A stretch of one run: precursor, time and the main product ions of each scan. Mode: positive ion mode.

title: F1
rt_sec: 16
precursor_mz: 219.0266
x: [104.107, 131.083, 142.048, 146.169, 152.073, 162.950, 202.060, 209.098, 219.027]
relInt: [679, 36, 32, 17, 33, 29, 23, 34, 1000]

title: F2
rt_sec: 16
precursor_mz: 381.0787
x: [114.893, 116.891, 195.079, 201.930, 203.055, 212.854, 265.111, 355.375, 362.093, 381.080]
relInt: [18, 27, 15, 18, 58, 16, 26, 16, 18, 1000]

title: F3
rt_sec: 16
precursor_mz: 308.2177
x: [84.080, 216.122, 226.018, 256.027, 273.146, 274.042, 275.041, 292.044, 292.098, 308.219]
relInt: [189, 189, 192, 117, 197, 505, 176, 194, 144, 1000]

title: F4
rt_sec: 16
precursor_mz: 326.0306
x: [85.026, 162.115, 163.980, 241.989, 243.985, 289.956, 290.008, 290.130, 308.011, 326.031]
relInt: [35, 29, 51, 187, 40, 46, 567, 44, 177, 1000]

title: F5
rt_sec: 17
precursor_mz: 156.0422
x: [110.073, 111.075, 111.982, 127.037, 130.064, 139.086, 156.041]
relInt: [38, 23, 30, 18, 11, 14, 1000]

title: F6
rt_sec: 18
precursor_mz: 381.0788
x: [130.048, 137.046, 185.051, 203.050, 218.094, 274.088, 363.184, 379.121, 379.210, 381.079]
relInt: [33, 35, 28, 44, 42, 46, 31, 129, 31, 1000]

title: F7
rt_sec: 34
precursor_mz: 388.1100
x: [84.043, 130.051, 182.080, 192.069, 307.082, 370.096, 379.104, 380.111, 386.103, 388.115]
relInt: [122, 207, 286, 105, 107, 476, 1000, 144, 124, 234]

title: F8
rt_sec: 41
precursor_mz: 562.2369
x: [137.045, 230.140, 248.149, 258.135, 269.088, 276.145, 277.151, 291.074, 294.157, 295.155]
relInt: [141, 191, 56, 227, 77, 785, 135, 53, 1000, 142]

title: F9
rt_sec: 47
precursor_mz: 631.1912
x: [145.049, 166.088, 289.099, 325.105, 328.138, 421.086, 613.181, 622.192, 623.187, 631.190]
relInt: [731, 504, 487, 367, 376, 432, 372, 496, 483, 1000]

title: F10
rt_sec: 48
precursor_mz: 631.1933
x: [127.038, 137.047, 145.051, 166.086, 325.109, 421.088, 464.076, 532.157, 622.172, 631.193]
relInt: [315, 270, 909, 734, 282, 398, 291, 382, 340, 1000]

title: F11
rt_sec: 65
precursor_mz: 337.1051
x: [144.099, 183.061, 249.011, 275.016, 289.030, 321.797, 324.974, 335.119, 335.214, 337.105]
relInt: [125, 113, 168, 164, 125, 141, 129, 125, 121, 1000]

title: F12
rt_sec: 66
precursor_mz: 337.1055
x: [84.052, 136.063, 139.072, 177.038, 190.026, 216.983, 292.045, 301.115, 335.130, 337.107]
relInt: [125, 108, 100, 140, 93, 118, 97, 108, 161, 1000]

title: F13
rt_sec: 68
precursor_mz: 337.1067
x: [152.056, 192.106, 218.984, 238.051, 254.064, 263.760, 291.064, 317.151, 335.133, 337.106]
relInt: [141, 198, 121, 125, 133, 133, 153, 149, 125, 1000]

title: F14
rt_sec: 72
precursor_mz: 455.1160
x: [162.090, 197.027, 276.144, 280.015, 293.065, 344.046, 364.134, 453.087, 453.178, 455.121]
relInt: [64, 85, 61, 64, 208, 77, 74, 76, 68, 1000]

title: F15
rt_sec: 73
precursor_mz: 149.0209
x: [109.011, 119.014, 127.036, 132.007, 132.029, 132.102, 138.028, 146.029, 147.040, 149.019]
relInt: [43, 59, 123, 123, 150, 87, 225, 126, 213, 1000]

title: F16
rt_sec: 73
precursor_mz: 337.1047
x: [84.079, 120.066, 132.026, 182.991, 201.006, 245.067, 304.031, 309.027, 335.072, 337.107]
relInt: [122, 197, 142, 224, 150, 157, 142, 197, 130, 1000]

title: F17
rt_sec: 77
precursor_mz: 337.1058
x: [84.083, 99.047, 127.040, 155.018, 183.005, 206.027, 283.047, 305.123, 318.105, 337.106]
relInt: [135, 148, 279, 148, 148, 143, 139, 156, 262, 1000]

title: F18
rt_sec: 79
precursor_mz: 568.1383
x: [170.028, 177.034, 231.045, 235.027, 243.042, 421.087, 475.104, 550.122, 551.125, 565.184]
relInt: [232, 837, 1000, 192, 214, 266, 173, 697, 321, 196]

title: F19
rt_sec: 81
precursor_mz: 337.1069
x: [164.984, 169.024, 182.997, 201.008, 219.021, 277.078, 309.026, 311.060, 327.042, 337.106]
relInt: [171, 82, 225, 285, 134, 94, 304, 99, 196, 1000]

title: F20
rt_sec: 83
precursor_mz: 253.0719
x: [127.039, 128.043, 148.114, 164.986, 175.128, 182.995, 201.011, 219.020, 234.100, 237.121]
relInt: [1000, 87, 172, 60, 98, 154, 150, 172, 65, 114]

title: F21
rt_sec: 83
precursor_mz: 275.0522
x: [149.021, 151.028, 190.045, 204.112, 214.116, 228.072, 234.075, 245.056, 248.092, 270.027]
relInt: [1000, 141, 125, 108, 128, 111, 98, 141, 118, 102]

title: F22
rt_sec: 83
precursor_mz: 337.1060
x: [155.090, 177.011, 182.996, 201.010, 219.025, 309.030, 327.036, 335.123, 335.182, 337.106]
relInt: [148, 155, 239, 259, 175, 344, 185, 155, 189, 1000]

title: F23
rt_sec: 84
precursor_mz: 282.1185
x: [136.062, 160.115, 164.995, 190.087, 201.009, 201.045, 245.060, 248.238, 261.046, 282.115]
relInt: [1000, 75, 89, 75, 109, 167, 133, 78, 95, 190]

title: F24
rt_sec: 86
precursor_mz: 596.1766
x: [127.039, 208.063, 238.070, 241.069, 271.080, 274.085, 305.085, 343.110, 578.159, 596.181]
relInt: [1000, 360, 202, 207, 603, 259, 172, 179, 200, 687]

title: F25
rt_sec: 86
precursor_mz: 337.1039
x: [97.101, 137.045, 166.055, 169.016, 219.026, 235.061, 254.137, 255.059, 300.160, 337.104]
relInt: [141, 141, 146, 173, 141, 195, 136, 205, 136, 1000]

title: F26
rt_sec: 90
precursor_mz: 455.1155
x: [128.041, 184.085, 235.061, 281.004, 293.063, 329.086, 396.071, 427.468, 428.676, 455.113]
relInt: [135, 76, 123, 95, 646, 92, 83, 80, 104, 1000]

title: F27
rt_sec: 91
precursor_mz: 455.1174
x: [97.026, 127.039, 244.112, 286.055, 293.066, 376.656, 391.064, 395.146, 445.156, 455.113]
relInt: [141, 141, 106, 106, 334, 116, 113, 106, 113, 1000]

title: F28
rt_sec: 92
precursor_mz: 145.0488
x: [86.094, 97.025, 99.044, 102.971, 110.011, 122.021, 125.995, 127.036, 128.042, 145.051]
relInt: [108, 197, 498, 77, 143, 89, 100, 124, 77, 1000]

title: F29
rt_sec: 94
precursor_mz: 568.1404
x: [117.066, 134.094, 177.034, 231.045, 306.072, 324.677, 421.094, 550.122, 551.129, 552.123]
relInt: [88, 112, 559, 110, 244, 88, 163, 1000, 205, 137]

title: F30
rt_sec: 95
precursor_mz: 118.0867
x: [116.900, 117.052, 118.063, 118.087]
relInt: [54, 60, 347, 1000]

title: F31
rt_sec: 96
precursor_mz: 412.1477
x: [136.062, 185.035, 256.123, 265.994, 273.083, 278.128, 279.085, 286.100, 343.219, 412.147]
relInt: [525, 78, 84, 90, 102, 81, 93, 78, 78, 1000]

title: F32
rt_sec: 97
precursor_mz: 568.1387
x: [140.018, 177.035, 231.046, 243.047, 245.062, 271.026, 306.072, 421.082, 550.127, 551.132]
relInt: [112, 439, 176, 200, 186, 132, 229, 162, 1000, 357]

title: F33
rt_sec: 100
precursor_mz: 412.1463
x: [136.064, 174.027, 246.134, 249.030, 250.097, 274.910, 308.067, 322.037, 393.097, 412.147]
relInt: [882, 84, 120, 81, 81, 81, 81, 91, 125, 1000]

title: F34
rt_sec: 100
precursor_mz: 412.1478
x: [85.026, 91.044, 136.063, 140.064, 151.069, 206.081, 265.081, 283.068, 410.117, 412.147]
relInt: [70, 75, 1000, 75, 83, 73, 99, 87, 78, 942]

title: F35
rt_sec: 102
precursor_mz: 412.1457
x: [119.034, 136.062, 197.008, 251.092, 255.085, 281.076, 284.050, 318.066, 389.957, 412.149]
relInt: [88, 1000, 53, 71, 62, 64, 55, 53, 55, 866]

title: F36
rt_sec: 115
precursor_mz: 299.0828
x: [97.031, 102.966, 127.059, 136.062, 137.051, 231.100, 232.222, 237.068, 297.165, 299.082]
relInt: [112, 76, 78, 1000, 73, 144, 73, 71, 98, 76]

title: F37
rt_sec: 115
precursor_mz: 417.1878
x: [148.114, 175.125, 237.118, 249.123, 315.135, 333.147, 363.154, 381.171, 399.176, 417.185]
relInt: [1000, 192, 197, 180, 173, 180, 527, 740, 843, 806]

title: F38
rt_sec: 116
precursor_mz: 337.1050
x: [85.033, 115.076, 148.078, 178.978, 200.977, 254.056, 283.020, 295.075, 317.257, 337.106]
relInt: [110, 90, 101, 90, 98, 81, 112, 118, 81, 1000]

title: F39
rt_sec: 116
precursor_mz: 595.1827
x: [127.041, 136.063, 181.049, 193.049, 207.068, 253.068, 271.083, 272.083, 326.935, 464.074]
relInt: [465, 301, 239, 314, 188, 216, 1000, 263, 216, 197]

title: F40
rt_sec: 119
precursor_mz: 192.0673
x: [110.060, 118.067, 131.004, 133.052, 144.066, 147.061, 148.012, 162.965, 167.976, 192.068]
relInt: [78, 78, 78, 78, 100, 78, 94, 91, 81, 1000]

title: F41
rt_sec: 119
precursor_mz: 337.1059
x: [105.032, 130.976, 176.109, 244.063, 269.231, 290.099, 296.088, 313.017, 330.067, 337.106]
relInt: [94, 82, 110, 71, 74, 91, 110, 71, 94, 1000]

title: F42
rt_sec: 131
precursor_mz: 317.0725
x: [127.037, 149.060, 153.054, 195.112, 210.057, 216.979, 254.059, 259.015, 308.068, 317.073]
relInt: [97, 1000, 111, 108, 140, 93, 93, 136, 179, 290]

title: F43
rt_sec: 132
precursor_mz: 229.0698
x: [86.098, 112.028, 116.070, 129.958, 131.067, 136.074, 138.991, 186.967, 201.960, 229.069]
relInt: [197, 135, 154, 104, 85, 104, 135, 96, 104, 1000]

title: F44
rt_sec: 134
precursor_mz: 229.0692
x: [99.009, 110.055, 126.959, 161.019, 175.008, 175.036, 185.089, 204.968, 209.060, 229.071]
relInt: [206, 89, 100, 157, 110, 203, 96, 107, 132, 1000]

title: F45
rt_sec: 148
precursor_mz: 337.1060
x: [127.034, 136.060, 242.013, 245.061, 246.084, 254.059, 261.979, 290.074, 318.125, 337.103]
relInt: [101, 101, 101, 151, 94, 126, 94, 179, 116, 1000]

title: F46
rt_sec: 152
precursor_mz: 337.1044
x: [85.047, 136.062, 168.992, 213.114, 219.051, 255.994, 302.082, 320.095, 326.090, 337.107]
relInt: [82, 146, 122, 140, 119, 97, 128, 85, 103, 1000]

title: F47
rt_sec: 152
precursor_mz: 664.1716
x: [177.033, 184.098, 244.046, 437.153, 438.160, 455.117, 535.143, 566.188, 567.202, 664.172]
relInt: [153, 81, 66, 376, 127, 78, 102, 287, 152, 1000]

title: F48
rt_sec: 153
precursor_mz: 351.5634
x: [199.021, 199.070, 223.052, 237.030, 238.062, 244.094, 270.073, 287.042, 289.070, 349.143]
relInt: [400, 400, 412, 341, 647, 459, 506, 1000, 400, 400]

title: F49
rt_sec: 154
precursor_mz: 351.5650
x: [138.094, 193.027, 210.023, 227.064, 257.037, 287.045, 316.180, 317.091, 320.052, 349.142]
relInt: [264, 296, 264, 264, 256, 1000, 320, 280, 272, 256]

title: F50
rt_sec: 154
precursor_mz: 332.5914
x: [84.043, 130.050, 144.078, 149.062, 177.038, 219.077, 261.130, 284.104, 285.116, 292.094]
relInt: [488, 584, 328, 1000, 368, 584, 344, 760, 312, 376]

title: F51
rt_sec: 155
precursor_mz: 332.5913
x: [130.051, 149.058, 201.135, 219.078, 243.040, 252.091, 261.127, 284.107, 292.092, 315.154]
relInt: [383, 1000, 202, 497, 246, 197, 394, 705, 213, 224]

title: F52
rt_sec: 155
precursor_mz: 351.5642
x: [166.980, 186.003, 208.032, 215.974, 255.106, 263.021, 272.071, 287.063, 293.047, 307.090]
relInt: [672, 552, 1000, 569, 621, 586, 862, 741, 586, 569]

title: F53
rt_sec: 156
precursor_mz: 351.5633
x: [155.073, 168.031, 189.095, 208.035, 225.055, 238.056, 241.239, 259.029, 320.050, 349.049]
relInt: [643, 529, 529, 657, 514, 729, 514, 600, 1000, 586]

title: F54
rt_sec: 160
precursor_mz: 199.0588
x: [106.064, 108.044, 127.039, 134.059, 152.071, 158.001, 173.030, 180.067, 181.072, 199.061]
relInt: [60, 293, 92, 243, 461, 60, 71, 1000, 94, 218]

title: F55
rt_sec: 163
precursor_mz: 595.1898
x: [165.057, 193.050, 207.066, 225.077, 235.062, 243.085, 253.074, 271.081, 272.081, 575.025]
relInt: [125, 96, 153, 212, 184, 114, 186, 1000, 194, 106]

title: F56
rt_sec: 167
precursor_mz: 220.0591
x: [90.976, 128.048, 135.045, 139.075, 175.004, 190.052, 193.045, 194.013, 202.043, 220.060]
relInt: [47, 79, 54, 59, 72, 47, 56, 54, 101, 1000]

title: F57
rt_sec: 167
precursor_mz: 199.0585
x: [106.992, 108.044, 112.978, 134.063, 152.071, 154.085, 156.984, 180.026, 180.067, 199.062]
relInt: [56, 198, 105, 236, 512, 113, 62, 70, 1000, 421]

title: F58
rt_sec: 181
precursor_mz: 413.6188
x: [117.055, 145.053, 284.096, 293.912, 340.792, 349.087, 356.127, 365.141, 387.113, 405.650]
relInt: [379, 368, 540, 368, 460, 552, 1000, 471, 379, 437]

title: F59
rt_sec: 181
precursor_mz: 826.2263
x: [259.111, 293.104, 437.151, 503.160, 504.171, 535.129, 742.195, 772.193, 808.209, 826.224]
relInt: [281, 85, 166, 285, 92, 238, 83, 101, 175, 1000]

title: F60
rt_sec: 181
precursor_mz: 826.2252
x: [194.083, 244.049, 259.111, 437.158, 503.166, 504.173, 535.122, 772.212, 808.222, 826.228]
relInt: [77, 51, 74, 123, 239, 73, 163, 68, 145, 1000]

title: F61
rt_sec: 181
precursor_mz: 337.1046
x: [161.043, 230.070, 249.028, 267.071, 272.057, 284.151, 289.090, 291.073, 293.129, 337.107]
relInt: [86, 80, 86, 95, 80, 83, 98, 80, 115, 1000]

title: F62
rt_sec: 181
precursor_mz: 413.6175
x: [192.064, 208.058, 214.101, 243.040, 271.105, 339.930, 356.123, 365.126, 378.130, 411.192]
relInt: [539, 747, 396, 406, 637, 385, 1000, 725, 406, 385]

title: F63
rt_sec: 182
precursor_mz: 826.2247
x: [238.067, 259.114, 357.095, 437.158, 503.163, 535.136, 566.202, 742.186, 772.199, 826.228]
relInt: [233, 161, 130, 219, 474, 186, 116, 199, 246, 1000]

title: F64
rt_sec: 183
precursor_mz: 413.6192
x: [138.056, 142.084, 173.040, 184.103, 259.106, 274.098, 275.082, 347.114, 356.124, 365.127]
relInt: [510, 490, 531, 439, 633, 490, 561, 398, 898, 1000]

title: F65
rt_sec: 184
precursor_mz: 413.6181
x: [127.041, 228.146, 249.009, 252.088, 284.000, 334.125, 356.154, 357.126, 360.197, 411.192]
relInt: [1000, 631, 584, 646, 554, 908, 554, 584, 554, 754]

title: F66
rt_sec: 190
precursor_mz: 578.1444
x: [136.061, 253.068, 348.075, 428.040, 437.153, 503.162, 569.130, 569.639, 570.132, 578.141]
relInt: [1000, 123, 317, 290, 243, 175, 161, 179, 165, 673]

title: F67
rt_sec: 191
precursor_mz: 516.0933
x: [136.061, 137.066, 445.170, 455.248, 496.286, 513.203, 513.274, 514.202, 514.306, 516.090]
relInt: [1000, 239, 314, 235, 263, 329, 375, 347, 352, 869]

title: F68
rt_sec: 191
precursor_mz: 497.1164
x: [127.036, 136.063, 177.028, 335.090, 348.068, 428.038, 437.158, 480.214, 486.980, 497.113]
relInt: [249, 1000, 206, 221, 284, 499, 203, 172, 166, 559]

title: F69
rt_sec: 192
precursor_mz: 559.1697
x: [127.039, 145.049, 240.122, 271.083, 379.100, 397.116, 556.162, 556.214, 556.251, 557.234]
relInt: [1000, 171, 339, 273, 327, 378, 177, 300, 174, 180]

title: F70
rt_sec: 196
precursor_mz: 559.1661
x: [127.039, 271.081, 289.094, 347.147, 397.115, 556.231, 556.305, 557.189, 557.224, 557.270]
relInt: [1000, 206, 177, 112, 450, 179, 202, 306, 161, 156]

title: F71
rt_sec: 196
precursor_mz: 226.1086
x: [94.875, 118.941, 126.054, 142.052, 154.079, 184.085, 199.087, 214.065, 224.062, 226.105]
relInt: [125, 105, 746, 88, 92, 85, 88, 85, 95, 1000]

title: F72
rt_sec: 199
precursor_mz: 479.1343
x: [102.056, 136.062, 137.067, 178.050, 344.082, 464.246, 470.237, 477.205, 477.249, 479.137]
relInt: [108, 1000, 117, 637, 240, 223, 130, 116, 173, 511]

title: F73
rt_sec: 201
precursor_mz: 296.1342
x: [136.040, 136.061, 136.077, 162.076, 183.072, 235.106, 252.089, 277.087, 289.111, 294.179]
relInt: [415, 1000, 571, 402, 610, 545, 415, 454, 545, 584]

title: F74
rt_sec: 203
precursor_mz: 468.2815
x: [169.131, 248.059, 272.167, 286.127, 303.120, 369.221, 370.217, 465.183, 466.160, 468.284]
relInt: [223, 120, 97, 103, 94, 177, 101, 120, 110, 1000]

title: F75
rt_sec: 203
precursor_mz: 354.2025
x: [97.029, 209.097, 250.138, 272.166, 336.188, 344.132, 352.077, 352.129, 352.197, 354.205]
relInt: [29, 29, 43, 32, 115, 46, 32, 39, 58, 1000]

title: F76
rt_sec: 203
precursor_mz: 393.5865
x: [119.036, 127.039, 136.062, 172.086, 210.102, 243.087, 268.096, 334.094, 348.073, 391.159]
relInt: [89, 287, 1000, 88, 95, 140, 81, 97, 515, 122]

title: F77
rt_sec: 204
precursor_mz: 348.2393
x: [85.027, 109.100, 123.117, 127.042, 167.092, 257.095, 329.115, 346.144, 346.171, 348.239]
relInt: [71, 58, 338, 90, 47, 61, 161, 61, 94, 1000]

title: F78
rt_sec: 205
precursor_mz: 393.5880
x: [127.039, 136.062, 137.069, 159.094, 178.073, 198.063, 216.076, 254.109, 341.121, 348.074]
relInt: [575, 1000, 138, 74, 104, 67, 146, 78, 78, 221]

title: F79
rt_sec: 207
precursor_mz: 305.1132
x: [183.109, 195.093, 196.100, 200.121, 214.122, 225.106, 285.123, 286.128, 303.138, 305.113]
relInt: [80, 1000, 116, 95, 84, 86, 465, 140, 312, 617]

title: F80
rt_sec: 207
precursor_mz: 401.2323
x: [129.104, 201.104, 230.153, 231.148, 243.095, 268.130, 372.189, 398.785, 399.157, 401.238]
relInt: [698, 219, 228, 209, 219, 251, 340, 274, 246, 1000]

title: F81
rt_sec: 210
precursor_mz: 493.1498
x: [86.097, 120.079, 136.062, 164.073, 198.055, 210.055, 210.077, 322.076, 358.098, 493.150]
relInt: [118, 129, 1000, 122, 210, 228, 140, 136, 558, 806]

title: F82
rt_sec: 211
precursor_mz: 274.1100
x: [112.042, 119.050, 182.083, 182.123, 186.013, 211.058, 247.003, 255.109, 267.138, 274.107]
relInt: [291, 282, 932, 368, 265, 419, 342, 299, 299, 1000]

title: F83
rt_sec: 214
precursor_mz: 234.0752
x: [146.050, 166.019, 173.043, 183.022, 188.053, 194.054, 205.039, 215.034, 224.033, 234.074]
relInt: [102, 125, 95, 99, 105, 118, 118, 105, 112, 1000]

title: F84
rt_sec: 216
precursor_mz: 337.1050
x: [125.027, 146.062, 162.078, 189.069, 209.057, 219.024, 223.043, 255.067, 328.174, 337.105]
relInt: [115, 281, 1000, 122, 119, 180, 142, 115, 119, 966]

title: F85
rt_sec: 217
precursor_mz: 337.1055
x: [99.045, 132.085, 135.086, 153.061, 162.076, 288.920, 298.076, 317.119, 335.121, 337.108]
relInt: [152, 130, 145, 138, 435, 134, 246, 177, 163, 1000]

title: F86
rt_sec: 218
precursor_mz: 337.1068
x: [161.016, 162.052, 194.063, 217.052, 222.110, 229.097, 298.085, 309.931, 335.082, 337.104]
relInt: [121, 221, 133, 188, 154, 129, 346, 137, 221, 1000]

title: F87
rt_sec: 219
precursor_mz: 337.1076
x: [137.096, 199.143, 243.085, 265.158, 282.027, 289.085, 292.128, 309.109, 320.036, 324.212]
relInt: [666, 928, 810, 714, 1000, 762, 643, 833, 738, 714]

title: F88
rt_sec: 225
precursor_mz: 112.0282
x: [84.012, 88.024, 93.022, 96.009, 106.024, 112.029]
relInt: [158, 46, 325, 88, 162, 1000]

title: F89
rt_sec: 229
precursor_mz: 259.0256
x: [103.055, 107.050, 119.053, 126.056, 131.004, 149.010, 184.962, 184.990, 202.009, 241.150]
relInt: [428, 428, 572, 1000, 715, 873, 461, 794, 492, 508]

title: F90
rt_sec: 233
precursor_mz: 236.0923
x: [132.956, 145.067, 150.059, 153.047, 158.972, 165.993, 176.066, 195.023, 218.027, 236.094]
relInt: [112, 171, 112, 99, 92, 82, 122, 89, 79, 1000]

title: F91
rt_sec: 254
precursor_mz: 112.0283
x: [93.019, 102.025, 106.022, 112.029]
relInt: [212, 125, 84, 1000]

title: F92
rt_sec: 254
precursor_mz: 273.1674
x: [98.979, 163.031, 171.141, 199.042, 210.034, 215.074, 217.090, 234.104, 247.045, 273.169]
relInt: [58, 72, 77, 62, 67, 89, 79, 84, 72, 1000]

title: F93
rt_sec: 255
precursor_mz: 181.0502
x: [81.032, 82.066, 134.092, 138.052, 141.960, 152.074, 154.066, 163.087, 167.021, 181.051]
relInt: [104, 104, 108, 136, 184, 128, 144, 120, 116, 1000]

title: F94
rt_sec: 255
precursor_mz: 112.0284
x: [90.014, 93.019, 97.011, 112.029]
relInt: [166, 293, 156, 1000]

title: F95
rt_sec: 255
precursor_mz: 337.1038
x: [112.114, 113.061, 197.998, 198.103, 199.154, 262.105, 271.145, 309.233, 335.081, 337.105]
relInt: [99, 82, 113, 85, 99, 130, 94, 85, 96, 1000]

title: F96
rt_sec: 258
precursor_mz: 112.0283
x: [90.017, 93.019, 94.023, 97.008, 98.967, 99.022, 100.033, 102.025, 112.028]
relInt: [40, 155, 91, 46, 67, 53, 58, 63, 1000]

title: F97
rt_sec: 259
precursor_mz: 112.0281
x: [75.010, 79.015, 84.015, 93.021, 99.020, 100.034, 106.031, 109.016, 112.029]
relInt: [46, 75, 103, 328, 161, 42, 59, 48, 1000]

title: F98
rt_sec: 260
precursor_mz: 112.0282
x: [84.015, 84.078, 93.020, 95.050, 97.010, 103.028, 108.027, 112.029]
relInt: [144, 60, 325, 67, 86, 124, 74, 1000]

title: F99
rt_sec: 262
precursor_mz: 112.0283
x: [90.948, 93.022, 97.030, 106.016, 112.028]
relInt: [132, 234, 93, 137, 1000]

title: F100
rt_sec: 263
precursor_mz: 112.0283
x: [75.009, 90.013, 93.022, 99.019, 109.021, 112.028]
relInt: [88, 139, 470, 203, 100, 1000]

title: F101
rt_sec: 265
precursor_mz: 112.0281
x: [88.004, 90.011, 92.998, 93.020, 99.015, 112.028]
relInt: [82, 92, 69, 469, 74, 1000]

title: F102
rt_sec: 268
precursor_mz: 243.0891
x: [110.062, 172.088, 192.083, 196.093, 214.142, 216.082, 222.071, 227.121, 232.056, 243.090]
relInt: [108, 104, 104, 98, 135, 391, 98, 104, 98, 1000]

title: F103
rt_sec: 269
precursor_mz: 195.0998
x: [110.080, 112.026, 113.966, 130.018, 135.043, 167.982, 195.099]
relInt: [91, 84, 91, 104, 205, 140, 1000]

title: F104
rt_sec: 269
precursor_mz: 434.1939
x: [159.082, 179.051, 287.140, 305.151, 359.157, 386.139, 397.110, 409.050, 431.127, 434.195]
relInt: [930, 374, 809, 729, 238, 215, 210, 201, 210, 1000]

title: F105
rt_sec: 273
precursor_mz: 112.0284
x: [75.011, 82.978, 93.020, 112.029]
relInt: [154, 66, 179, 1000]

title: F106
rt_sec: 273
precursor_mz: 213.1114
x: [79.052, 84.958, 85.064, 103.039, 112.981, 129.986, 143.999, 149.041, 195.097, 213.111]
relInt: [107, 198, 115, 122, 107, 99, 221, 73, 103, 1000]

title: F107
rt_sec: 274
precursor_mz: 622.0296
x: [208.065, 212.913, 245.941, 393.973, 475.994, 478.982, 526.500, 540.010, 594.126, 622.029]
relInt: [24, 29, 33, 27, 25, 29, 27, 116, 24, 1000]

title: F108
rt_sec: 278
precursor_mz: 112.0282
x: [75.010, 75.044, 84.016, 90.007, 93.020, 97.013, 99.020, 112.029]
relInt: [153, 75, 72, 100, 314, 106, 153, 1000]

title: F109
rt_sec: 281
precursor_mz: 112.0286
x: [81.906, 93.019, 98.001, 99.021, 102.025, 103.026, 112.030]
relInt: [67, 560, 50, 60, 65, 59, 1000]

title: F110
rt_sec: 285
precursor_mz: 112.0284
x: [75.009, 84.015, 90.017, 90.077, 93.018, 96.998, 99.021, 100.011, 103.025, 112.029]
relInt: [64, 210, 64, 61, 282, 47, 200, 40, 55, 1000]

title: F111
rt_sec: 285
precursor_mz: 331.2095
x: [184.087, 209.109, 216.097, 239.038, 240.107, 283.080, 301.091, 329.131, 329.238, 331.209]
relInt: [145, 88, 68, 82, 76, 76, 96, 285, 90, 1000]

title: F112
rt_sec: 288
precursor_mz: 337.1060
x: [110.065, 177.079, 195.047, 200.105, 246.136, 292.143, 298.103, 327.167, 335.197, 337.104]
relInt: [53, 55, 51, 67, 65, 53, 65, 55, 117, 1000]

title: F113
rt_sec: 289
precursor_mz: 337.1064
x: [97.058, 126.023, 159.059, 171.109, 228.083, 261.067, 305.083, 335.056, 335.197, 337.105]
relInt: [61, 61, 68, 82, 66, 64, 68, 64, 82, 1000]

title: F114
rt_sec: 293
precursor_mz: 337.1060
x: [149.016, 174.146, 241.117, 250.133, 279.945, 285.110, 291.097, 329.164, 335.071, 337.108]
relInt: [70, 86, 82, 96, 89, 77, 77, 86, 107, 1000]

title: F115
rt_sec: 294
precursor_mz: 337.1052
x: [167.017, 169.015, 171.063, 263.001, 263.146, 278.954, 281.896, 299.191, 335.193, 337.108]
relInt: [88, 147, 97, 94, 97, 123, 91, 117, 126, 1000]

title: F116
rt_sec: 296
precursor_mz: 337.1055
x: [98.059, 151.065, 220.171, 261.081, 263.019, 264.089, 287.134, 296.092, 297.098, 337.107]
relInt: [69, 75, 69, 69, 71, 86, 69, 224, 84, 1000]

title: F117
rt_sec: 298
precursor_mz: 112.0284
x: [75.011, 84.015, 88.021, 90.055, 93.021, 97.027, 99.020, 103.028, 112.028]
relInt: [101, 70, 83, 67, 144, 144, 419, 104, 1000]

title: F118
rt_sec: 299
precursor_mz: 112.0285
x: [84.017, 90.016, 93.018, 97.032, 107.015, 112.028]
relInt: [156, 297, 429, 193, 118, 1000]

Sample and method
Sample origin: Mus musculus
Instrument: maXis
Study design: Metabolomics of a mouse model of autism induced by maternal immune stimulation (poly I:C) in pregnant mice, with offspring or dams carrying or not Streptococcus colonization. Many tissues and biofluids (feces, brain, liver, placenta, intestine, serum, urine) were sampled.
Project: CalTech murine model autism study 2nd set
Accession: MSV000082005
